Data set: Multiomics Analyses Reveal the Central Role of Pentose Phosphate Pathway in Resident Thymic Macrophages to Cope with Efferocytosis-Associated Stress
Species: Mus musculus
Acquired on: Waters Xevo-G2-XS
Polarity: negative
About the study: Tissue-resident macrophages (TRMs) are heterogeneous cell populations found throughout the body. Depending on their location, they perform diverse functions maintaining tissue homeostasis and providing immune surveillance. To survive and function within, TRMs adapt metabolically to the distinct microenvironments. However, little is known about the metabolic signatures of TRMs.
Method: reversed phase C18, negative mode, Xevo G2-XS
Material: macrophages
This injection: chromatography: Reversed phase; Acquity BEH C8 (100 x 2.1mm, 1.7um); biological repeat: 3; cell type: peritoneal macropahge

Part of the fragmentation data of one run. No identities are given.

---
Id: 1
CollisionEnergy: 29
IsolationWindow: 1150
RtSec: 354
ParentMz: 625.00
mz_values: [79.96, 96.96, 98.96, 183.01, 184.02, 185.01, 185.01, 197.03, 255.23, 265.15, 281.25, 293.18, 303.23, 311.17, 313.26, 325.18, 326.19, 339.20, 340.20, 473.28]
intensity_values: [4, 73, 3, 100, 16, 3, 3, 4, 5, 7, 2, 3, 3, 12, 3, 18, 3, 17, 3, 4]

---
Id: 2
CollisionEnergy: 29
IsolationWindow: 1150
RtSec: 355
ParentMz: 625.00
mz_values: [79.96, 96.96, 98.96, 183.01, 184.02, 185.01, 197.03, 255.23, 265.15, 281.25, 297.15, 303.23, 311.17, 313.26, 325.18, 326.19, 339.20, 340.20, 473.28]
intensity_values: [4, 71, 2, 100, 15, 3, 4, 5, 7, 2, 2, 3, 11, 3, 19, 3, 16, 3, 4]

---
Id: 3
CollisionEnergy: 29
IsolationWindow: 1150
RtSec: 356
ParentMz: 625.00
mz_values: [79.96, 96.96, 183.01, 184.02, 185.01, 197.03, 255.23, 265.15, 293.18, 303.23, 311.17, 313.26, 325.18, 326.19, 339.20, 340.20, 359.15, 427.21, 473.28]
intensity_values: [3, 66, 100, 15, 3, 4, 4, 6, 2, 2, 11, 2, 19, 3, 17, 3, 4, 2, 4]

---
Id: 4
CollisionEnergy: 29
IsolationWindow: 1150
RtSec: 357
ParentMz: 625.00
mz_values: [79.96, 96.96, 183.01, 184.02, 185.01, 197.03, 255.23, 265.15, 303.23, 311.17, 325.18, 339.20, 359.15, 360.15, 427.22, 428.22, 473.28]
intensity_values: [4, 64, 100, 16, 3, 4, 6, 6, 4, 11, 20, 16, 21, 5, 10, 3, 4]

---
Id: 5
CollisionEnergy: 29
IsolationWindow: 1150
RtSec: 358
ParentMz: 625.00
mz_values: [79.96, 96.96, 183.01, 184.02, 197.03, 255.23, 265.15, 281.25, 303.23, 311.17, 325.18, 339.20, 359.15, 360.15, 427.22, 428.22, 473.28]
intensity_values: [5, 64, 100, 15, 4, 10, 6, 4, 5, 12, 18, 14, 33, 8, 16, 5, 6]

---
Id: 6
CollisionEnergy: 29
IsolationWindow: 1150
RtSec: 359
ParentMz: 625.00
mz_values: [79.96, 96.96, 183.01, 184.02, 197.03, 255.23, 265.15, 281.25, 303.23, 311.17, 313.26, 325.18, 339.20, 359.15, 360.15, 427.21, 428.22, 473.28]
intensity_values: [4, 59, 100, 14, 4, 10, 6, 4, 4, 13, 3, 19, 14, 21, 6, 12, 3, 6]

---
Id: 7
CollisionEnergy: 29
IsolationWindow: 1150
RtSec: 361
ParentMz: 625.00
mz_values: [79.96, 96.96, 183.01, 184.02, 185.01, 197.03, 255.23, 265.15, 281.25, 303.23, 311.17, 325.18, 339.20, 359.15, 360.16, 427.21, 473.28]
intensity_values: [4, 59, 100, 14, 3, 4, 8, 5, 4, 4, 11, 18, 13, 13, 3, 6, 5]

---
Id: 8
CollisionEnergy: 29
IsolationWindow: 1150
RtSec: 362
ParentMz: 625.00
mz_values: [79.96, 96.96, 183.01, 184.02, 197.03, 255.23, 265.15, 311.17, 325.18, 339.20, 359.15, 427.22, 473.28, 919.33, 920.33, 921.33]
intensity_values: [5, 64, 100, 14, 4, 9, 6, 12, 18, 13, 9, 4, 5, 25, 12, 10]

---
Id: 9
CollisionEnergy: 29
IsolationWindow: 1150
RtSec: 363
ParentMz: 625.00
mz_values: [79.96, 96.96, 183.01, 184.02, 255.23, 265.15, 303.23, 311.17, 325.18, 339.20, 359.15, 473.28, 919.33, 920.33, 921.33, 922.33]
intensity_values: [5, 58, 100, 14, 9, 5, 4, 12, 16, 12, 5, 4, 33, 17, 14, 5]

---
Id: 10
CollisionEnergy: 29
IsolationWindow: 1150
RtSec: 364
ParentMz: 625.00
mz_values: [79.96, 96.96, 183.01, 184.02, 185.01, 197.03, 255.23, 265.15, 281.25, 303.23, 311.17, 313.26, 325.18, 339.20, 407.30, 473.28, 919.33, 920.33, 921.32]
intensity_values: [6, 59, 100, 15, 4, 4, 8, 6, 4, 4, 13, 5, 18, 12, 4, 6, 10, 5, 5]

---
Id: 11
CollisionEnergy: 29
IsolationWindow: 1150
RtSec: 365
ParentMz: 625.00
mz_values: [79.96, 96.96, 115.92, 183.01, 184.02, 185.01, 197.03, 255.23, 265.15, 281.25, 303.23, 311.17, 313.26, 325.18, 339.20, 407.29, 473.28, 627.52, 919.33]
intensity_values: [6, 56, 4, 100, 16, 3, 4, 9, 5, 4, 4, 13, 5, 16, 11, 4, 5, 4, 4]

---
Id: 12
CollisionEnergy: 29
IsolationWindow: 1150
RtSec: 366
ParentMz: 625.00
mz_values: [79.96, 96.96, 99.93, 115.92, 183.01, 184.02, 185.01, 197.03, 255.23, 265.15, 281.25, 303.23, 311.17, 313.26, 325.18, 326.19, 339.20, 473.28, 627.52, 701.54]
intensity_values: [6, 52, 3, 5, 100, 14, 4, 4, 9, 5, 4, 4, 13, 5, 16, 3, 11, 5, 3, 4]

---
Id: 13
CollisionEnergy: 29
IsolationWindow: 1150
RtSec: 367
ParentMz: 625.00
mz_values: [79.96, 96.96, 115.92, 183.01, 184.02, 197.03, 255.23, 265.15, 281.25, 303.23, 311.17, 313.26, 325.18, 339.20, 473.28, 627.52, 701.54]
intensity_values: [6, 54, 6, 100, 15, 4, 11, 6, 4, 5, 13, 6, 18, 11, 6, 5, 5]

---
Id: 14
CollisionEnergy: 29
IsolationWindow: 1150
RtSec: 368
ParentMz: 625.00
mz_values: [79.96, 96.96, 115.92, 183.01, 184.02, 197.03, 255.23, 265.15, 281.25, 295.25, 303.23, 311.17, 313.26, 325.18, 339.20, 473.28, 627.51, 627.52, 701.54]
intensity_values: [7, 52, 6, 100, 15, 4, 10, 5, 5, 4, 5, 14, 7, 16, 11, 5, 4, 5, 5]

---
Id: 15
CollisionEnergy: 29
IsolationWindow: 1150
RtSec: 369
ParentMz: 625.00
mz_values: [79.96, 96.96, 115.92, 183.01, 184.02, 197.03, 254.81, 255.23, 265.15, 281.25, 303.23, 311.17, 313.26, 325.18, 339.20, 407.29, 473.28, 627.52, 701.54]
intensity_values: [8, 50, 7, 100, 14, 5, 5, 12, 5, 6, 7, 13, 7, 16, 10, 6, 5, 7, 6]

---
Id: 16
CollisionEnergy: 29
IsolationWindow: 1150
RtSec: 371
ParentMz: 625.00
mz_values: [79.96, 96.96, 115.92, 183.01, 184.02, 255.23, 281.25, 295.25, 303.23, 303.23, 311.17, 313.26, 325.18, 339.20, 407.30, 473.28, 627.52, 701.54, 821.49]
intensity_values: [9, 42, 6, 100, 16, 17, 7, 5, 5, 7, 13, 8, 17, 10, 5, 6, 8, 8, 5]

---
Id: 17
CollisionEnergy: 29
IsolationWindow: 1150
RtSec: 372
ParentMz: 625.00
mz_values: [79.96, 96.96, 115.92, 183.01, 184.02, 255.23, 281.25, 303.23, 311.17, 313.26, 325.18, 339.20, 368.23, 473.28, 627.52, 701.54, 821.51]
intensity_values: [9, 36, 7, 100, 17, 20, 8, 9, 15, 10, 16, 9, 14, 6, 10, 11, 5]

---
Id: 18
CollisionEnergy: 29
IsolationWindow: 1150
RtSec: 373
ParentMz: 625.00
mz_values: [79.96, 96.96, 183.01, 184.02, 255.23, 281.25, 303.23, 311.17, 313.26, 325.18, 339.20, 368.23, 473.28, 505.32, 627.52, 628.52, 701.54, 702.54]
intensity_values: [11, 32, 100, 16, 35, 14, 16, 15, 10, 17, 10, 15, 9, 7, 16, 8, 14, 8]

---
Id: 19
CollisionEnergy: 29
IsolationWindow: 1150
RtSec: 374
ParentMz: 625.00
mz_values: [79.96, 96.96, 135.95, 183.01, 184.02, 255.23, 256.24, 279.23, 281.25, 283.26, 303.23, 311.17, 313.26, 325.18, 473.28, 505.32, 627.52, 628.52, 701.54, 702.54]
intensity_values: [10, 24, 10, 64, 11, 100, 12, 13, 43, 10, 45, 8, 8, 10, 9, 8, 30, 13, 25, 13]

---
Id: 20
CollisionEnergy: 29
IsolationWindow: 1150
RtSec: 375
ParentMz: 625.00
mz_values: [96.96, 168.04, 255.23, 256.24, 279.23, 281.25, 282.25, 283.26, 303.23, 304.24, 305.25, 327.23, 329.25, 480.31, 627.52, 701.54, 702.54, 744.55, 766.54, 794.57]
intensity_values: [3, 3, 100, 12, 13, 43, 6, 10, 51, 7, 7, 7, 4, 5, 5, 7, 3, 6, 3, 3]

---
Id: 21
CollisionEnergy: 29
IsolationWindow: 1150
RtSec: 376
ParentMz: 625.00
mz_values: [168.04, 255.23, 256.24, 279.23, 281.25, 282.25, 283.26, 284.26, 303.23, 304.24, 305.25, 307.26, 327.23, 329.25, 480.31, 687.54, 688.55, 718.54, 744.55, 745.56, 766.54, 794.57]
intensity_values: [5, 100, 13, 12, 43, 6, 22, 3, 57, 8, 7, 2, 10, 5, 5, 15, 5, 4, 8, 3, 4, 3]

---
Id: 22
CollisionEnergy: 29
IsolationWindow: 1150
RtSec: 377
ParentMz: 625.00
mz_values: [78.96, 153.00, 196.04, 255.23, 256.24, 279.23, 281.25, 283.26, 284.26, 295.25, 303.23, 304.24, 305.25, 313.25, 327.23, 329.25, 331.26, 391.23, 436.28, 627.52, 628.52, 645.53]
intensity_values: [6, 15, 7, 84, 10, 10, 33, 42, 5, 12, 100, 14, 8, 15, 22, 10, 7, 14, 8, 27, 11, 10]

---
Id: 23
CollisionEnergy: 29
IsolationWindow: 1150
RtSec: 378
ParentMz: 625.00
mz_values: [153.00, 255.23, 256.24, 279.23, 281.25, 283.26, 284.27, 295.25, 296.25, 303.23, 304.24, 313.26, 314.26, 327.23, 331.27, 391.23, 419.26, 437.27, 627.52, 628.52, 645.53]
intensity_values: [46, 100, 12, 16, 40, 84, 13, 65, 13, 80, 13, 85, 15, 19, 13, 29, 53, 18, 35, 13, 14]

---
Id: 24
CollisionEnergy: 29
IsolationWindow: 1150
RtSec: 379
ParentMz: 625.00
mz_values: [78.96, 153.00, 188.94, 255.23, 279.23, 281.25, 283.26, 284.27, 295.24, 303.23, 313.26, 314.26, 327.23, 391.23, 419.26, 420.26, 437.27, 627.52]
intensity_values: [13, 68, 15, 83, 14, 35, 100, 15, 53, 52, 67, 13, 13, 22, 100, 16, 32, 18]

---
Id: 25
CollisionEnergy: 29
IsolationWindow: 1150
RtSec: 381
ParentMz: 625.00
mz_values: [78.96, 153.00, 188.94, 255.23, 279.23, 281.25, 283.26, 284.27, 295.25, 296.25, 303.23, 313.26, 314.26, 391.23, 419.26, 420.26, 437.27, 627.52]
intensity_values: [17, 70, 24, 90, 17, 38, 100, 18, 71, 15, 52, 78, 16, 24, 92, 17, 32, 16]

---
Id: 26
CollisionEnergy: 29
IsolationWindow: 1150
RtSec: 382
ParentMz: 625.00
mz_values: [78.96, 153.00, 188.94, 255.23, 279.23, 281.25, 283.26, 284.27, 295.25, 296.25, 303.23, 313.25, 314.26, 391.23, 419.26, 420.26, 437.27, 627.52, 627.52]
intensity_values: [20, 68, 17, 89, 15, 39, 100, 19, 76, 16, 56, 87, 19, 26, 90, 19, 34, 16, 15]

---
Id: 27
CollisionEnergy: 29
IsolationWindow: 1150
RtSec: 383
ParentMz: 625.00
mz_values: [78.96, 115.92, 146.97, 153.00, 255.23, 279.23, 281.25, 283.26, 284.27, 295.25, 303.23, 313.26, 314.26, 327.23, 391.23, 419.26, 420.26, 437.27, 627.52]
intensity_values: [19, 17, 16, 67, 91, 15, 38, 100, 17, 72, 52, 85, 20, 16, 24, 81, 17, 28, 16]

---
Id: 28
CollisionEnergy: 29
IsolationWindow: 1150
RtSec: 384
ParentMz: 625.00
mz_values: [78.96, 115.92, 146.97, 153.00, 255.23, 256.24, 279.24, 281.25, 283.26, 284.27, 295.24, 296.25, 303.23, 313.26, 314.26, 327.23, 331.26, 391.23, 419.26, 420.26, 437.27]
intensity_values: [17, 20, 21, 65, 94, 17, 17, 42, 100, 17, 89, 20, 61, 99, 21, 16, 16, 31, 86, 16, 31]

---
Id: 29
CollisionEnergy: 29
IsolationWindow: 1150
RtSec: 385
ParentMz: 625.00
mz_values: [115.92, 146.97, 153.00, 188.94, 255.23, 281.25, 283.26, 295.24, 295.25, 296.25, 303.23, 313.26, 314.26, 391.22, 391.23, 419.25, 437.26, 437.27, 437.28, 627.52]
intensity_values: [21, 18, 59, 18, 85, 42, 94, 73, 74, 16, 46, 100, 22, 25, 34, 68, 23, 24, 23, 15]

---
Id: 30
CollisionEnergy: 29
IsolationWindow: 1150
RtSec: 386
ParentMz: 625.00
mz_values: [115.92, 146.97, 153.00, 188.94, 196.91, 255.23, 281.25, 283.26, 295.24, 296.25, 303.23, 313.26, 314.26, 391.23, 419.26, 437.27, 437.27]
intensity_values: [29, 18, 64, 30, 23, 80, 31, 80, 75, 22, 48, 100, 28, 28, 57, 24, 22]
